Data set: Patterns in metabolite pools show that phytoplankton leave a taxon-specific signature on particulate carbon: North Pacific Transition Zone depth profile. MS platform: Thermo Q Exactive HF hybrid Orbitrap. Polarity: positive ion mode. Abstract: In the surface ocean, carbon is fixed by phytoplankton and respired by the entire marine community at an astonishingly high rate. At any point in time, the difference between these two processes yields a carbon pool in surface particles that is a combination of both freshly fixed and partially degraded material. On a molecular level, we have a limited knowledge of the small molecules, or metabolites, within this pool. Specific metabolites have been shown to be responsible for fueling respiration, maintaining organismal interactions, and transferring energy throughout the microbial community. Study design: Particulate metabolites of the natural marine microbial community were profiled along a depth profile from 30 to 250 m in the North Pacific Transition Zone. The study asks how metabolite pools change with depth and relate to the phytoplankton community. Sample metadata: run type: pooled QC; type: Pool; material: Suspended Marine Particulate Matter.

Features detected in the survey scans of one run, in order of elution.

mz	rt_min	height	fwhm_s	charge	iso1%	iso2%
496.119	8.52	3.7e4	5	-	-	-
113.084	8.52	3.7e4	8	-	-	-
144.102	8.53	2.2e5	18	-	-	-
198.080	8.53	1.4e5	13	-	-	-
229.122	8.53	1.2e5	6	-	-	-
142.086	8.53	1.2e5	74	-	-	-
257.186	8.53	1.2e5	17	-	-	-
549.071	8.53	1.1e5	9	-	-	-
212.895	8.53	6.7e4	30	-	-	-
100.051	8.53	5.5e4	8	-	-	-
227.539	8.53	5.3e4	18	-	-	-
121.376	8.53	5.1e4	13	-	-	-
758.161	8.53	5.1e4	4	-	-	-
199.181	8.53	4.7e4	50	-	-	-
202.108	8.53	3.9e4	80	-	-	-
354.051	8.53	3.8e4	11	-	-	-
354.940	8.55	7.4e4	27	-	-	-
384.221	8.55	7.0e4	37	-	-	-
238.154	8.55	6.2e4	20	-	-	-
586.144	8.55	5.8e4	4	-	-	-
126.895	8.55	5.5e4	13	-	-	-
177.113	8.55	5.1e4	75	-	-	-
312.910	8.55	4.8e4	10	-	-	-
93.045	8.55	4.1e4	29	-	-	-
142.061	8.55	3.7e4	36	-	-	-
356.938	8.55	3.6e4	7	-	-	-
194.093	8.55	3.5e4	52	-	-	-
64.065	8.55	3.5e4	18	-	-	-
337.983	8.56	1.1e5	8	-	-	-
335.985	8.56	1.1e5	8	-	-	-
195.088	8.56	9.1e4	50	-	-	-
124.898	8.56	6.6e4	9	-	-	-
405.200	8.56	4.5e4	20	-	-	-
166.109	8.56	4.4e4	51	-	-	-
144.113	8.56	3.9e4	9	-	-	-
103.022	8.56	3.9e4	10	-	-	-
150.091	8.56	3.8e4	17	-	-	-
184.133	8.56	3.7e4	5	-	-	-
285.181	8.56	3.5e4	5	-	-	-
154.086	8.56	3.5e4	7	-	-	-
166.058	8.56	3.2e4	6	-	-	-
124.031	8.58	1.0e5	14	-	-	-
62.019	8.58	8.0e4	13	-	-	-
61.011	8.58	6.3e4	12	-	-	-
272.970	8.58	4.6e4	24	-	-	-
138.091	8.58	4.4e4	9	-	-	-
159.113	8.59	5.1e4	24	-	-	-
206.139	8.59	4.8e4	16	-	-	-
176.082	8.59	4.7e4	77	-	-	-
204.113	8.59	3.2e4	12	-	-	-
149.023	8.61	2.0e5	154	-	-	-
97.040	8.61	9.4e4	148	-	-	-
166.050	8.61	8.1e4	68	-	-	-
98.061	8.61	5.7e4	84	-	-	-
174.095	8.61	3.5e4	7	-	-	-
121.130	8.61	3.4e4	6	-	-	-
137.046	8.61	3.4e4	11	-	-	-
135.067	8.62	7.5e4	116	-	-	-
368.067	8.62	6.7e4	8	-	-	-
120.689	8.62	5.2e4	11	-	-	-
179.093	8.62	4.9e4	38	-	-	-
256.166	8.62	4.9e4	22	-	-	-
329.174	8.62	4.6e4	8	-	-	-
132.066	8.62	3.5e4	13	-	-	-
223.116	8.62	3.2e4	8	-	-	-
169.008	8.64	1.1e5	13	-	-	-
126.078	8.64	9.0e4	80	-	-	-
96.081	8.64	6.8e4	83	-	-	-
283.283	8.64	6.3e4	81	-	-	-
109.102	8.64	5.4e4	92	-	-	-
159.077	8.64	4.7e4	16	-	-	-
171.005	8.64	4.2e4	10	-	-	-
719.879	8.64	4.1e4	7	-	-	-
166.072	8.65	8.0e4	14	-	-	-
75.056	8.65	7.8e4	141	-	-	-
216.080	8.65	6.2e4	18	-	-	-
191.093	8.65	5.6e4	39	-	-	-
141.102	8.65	5.6e4	24	-	-	-
252.144	8.65	4.3e4	19	-	-	-
125.130	8.67	9.8e4	12	-	-	-
120.081	8.67	5.3e4	10	-	-	-
155.118	8.67	3.8e4	15	-	-	-
219.124	8.67	3.8e4	36	-	-	-
261.160	8.67	3.7e4	32	-	-	-
208.108	8.67	3.3e4	18	-	-	-
317.171	8.67	3.2e4	5	-	-	-
140.038	8.68	2.0e5	25	-	-	-
98.097	8.68	4.2e4	49	-	-	-
95.086	8.68	4.1e4	22	-	-	-
105.045	8.68	3.8e4	7	-	-	-
284.295	8.68	3.8e4	22	-	-	-
336.326	8.68	3.7e4	20	-	-	-
154.086	8.68	3.7e4	24	-	-	-
197.129	8.68	3.7e4	11	-	-	-
328.203	8.68	3.2e4	14	-	-	-
85.051	8.68	3.1e4	13	-	-	-
144.079	8.70	1.1e5	13	-	-	-
130.123	8.70	8.5e4	129	-	-	-
170.129	8.70	5.5e4	60	-	-	-
173.128	8.70	4.2e4	68	-	-	-
155.107	8.70	3.6e4	10	-	-	-
184.108	8.71	1.3e5	33	-	-	-
242.223	8.71	5.4e4	42	-	-	-
297.160	8.71	4.6e4	38	-	-	-
204.124	8.71	4.0e4	58	-	-	-
524.216	8.71	3.3e4	20	-	-	-
121.089	8.73	6.8e4	14	-	-	-
194.129	8.73	4.4e4	64	-	-	-
98.080	8.73	4.0e4	11	-	-	-
102.055	8.74	5.6e4	20	-	-	-
169.061	8.74	4.4e4	16	-	-	-
164.093	8.74	3.2e4	7	-	-	-
193.144	8.74	3.1e4	22	-	-	-
171.084	8.76	3.1e4	6	-	-	-
166.134	8.76	3.0e4	8	-	-	-
185.092	8.77	3.7e4	30	-	-	-
130.050	8.81	1.3e5	20	-	-	-
358.270	8.81	5.2e4	25	-	-	-
211.144	8.81	3.1e4	25	-	-	-
128.107	8.82	3.2e4	26	-	-	-
100.059	8.82	3.1e4	8	-	-	-
216.095	8.82	3.0e4	9	-	-	-
303.155	8.84	6.6e4	16	-	-	-
427.023	8.84	5.9e4	34	-	-	-
168.065	8.84	4.2e4	20	-	-	-
198.087	8.84	3.5e4	15	-	-	-
423.027	8.85	6.9e4	37	-	-	-
155.137	8.85	6.0e4	12	-	-	-
126.086	8.85	3.3e4	11	-	-	-
308.892	8.87	1.2e5	19	-	-	-
241.960	8.87	9.0e4	32	-	-	-
122.060	8.87	3.4e4	31	-	-	-
314.886	8.88	1.3e5	19	-	-	-
105.043	8.88	1.1e5	32	-	-	-
139.098	8.88	3.6e4	49	-	-	-
799.649	8.88	3.0e4	7	-	-	-
223.096	8.88	3.0e4	9	-	-	-
228.134	8.90	2.2e5	18	1	12	-
504.796	8.90	1.3e5	19	-	-	-
425.025	8.90	1.2e5	35	-	-	-
108.056	8.90	3.0e4	13	-	-	-
508.792	8.91	2.2e5	22	-	-	-
702.696	8.91	4.1e4	10	-	-	-
409.841	8.91	3.8e4	16	-	-	-
609.740	8.93	1.2e5	18	-	-	-
226.119	8.93	8.0e4	15	-	-	-
243.958	8.93	7.8e4	31	-	-	-
199.121	8.93	3.0e4	12	-	-	-
601.748	8.94	1.3e5	20	-	-	-
98.985	8.94	1.1e5	13	-	-	-
140.011	8.94	5.7e4	12	-	-	-
801.647	8.94	4.5e4	26	-	-	-
717.881	8.94	4.2e4	39	-	-	-
122.547	8.94	3.9e4	49	-	-	-
510.789	8.96	1.2e5	20	-	-	-
73.077	8.97	5.3e4	43	-	-	-
60.056	8.97	3.5e4	24	-	-	-
803.645	8.97	3.4e4	10	-	-	-
155.011	8.99	1.9e5	12	-	-	-
155.581	8.99	6.4e4	14	-	-	-
154.584	8.99	6.4e4	14	-	-	-
172.037	8.99	5.2e4	14	-	-	-
160.133	8.99	4.9e4	19	-	-	-
157.085	9.00	1.9e5	15	1	12	-
154.939	9.00	3.0e4	15	-	-	-
180.113	9.02	5.2e4	42	-	-	-
152.118	9.03	3.6e4	38	-	-	-
224.095	9.05	4.9e4	20	-	-	-
163.075	9.05	4.8e4	77	-	-	-
100.051	9.05	4.1e4	34	-	-	-
299.884	9.05	3.8e4	37	-	-	-
256.166	9.05	3.4e4	27	-	-	-
133.076	9.05	3.2e4	14	-	-	-
150.091	9.05	3.0e4	25	-	-	-
103.132	9.06	2.2e5	115	-	-	-
137.071	9.06	1.3e5	19	-	-	-
154.027	9.06	5.6e4	7	-	-	-
270.120	9.06	4.7e4	10	-	-	-
285.181	9.06	3.6e4	28	-	-	-
612.697	9.06	3.3e4	8	-	-	-
288.290	9.06	3.3e4	10	-	-	-
160.087	9.06	3.1e4	11	-	-	-
113.000	9.08	1.9e5	9	-	-	-
123.021	9.08	1.7e5	9	-	-	-
117.068	9.08	6.0e4	15	-	-	-
162.103	9.08	5.6e4	45	-	-	-
204.160	9.08	5.0e4	18	-	-	-
150.066	9.08	4.4e4	40	-	-	-
120.096	9.08	4.3e4	6	-	-	-
186.089	9.08	3.5e4	7	-	-	-
200.103	9.08	3.0e4	14	-	-	-
163.013	9.09	7.7e4	8	-	-	-
161.096	9.09	3.2e4	33	-	-	-
218.103	9.09	3.0e4	10	-	-	-
75.097	9.11	3.2e4	10	-	-	-
333.196	9.12	5.3e4	15	-	-	-
159.121	9.12	4.7e4	14	-	-	-
124.112	9.12	4.5e4	75	-	-	-
96.058	9.12	3.2e4	22	-	-	-
202.084	9.14	5.4e4	12	-	-	-
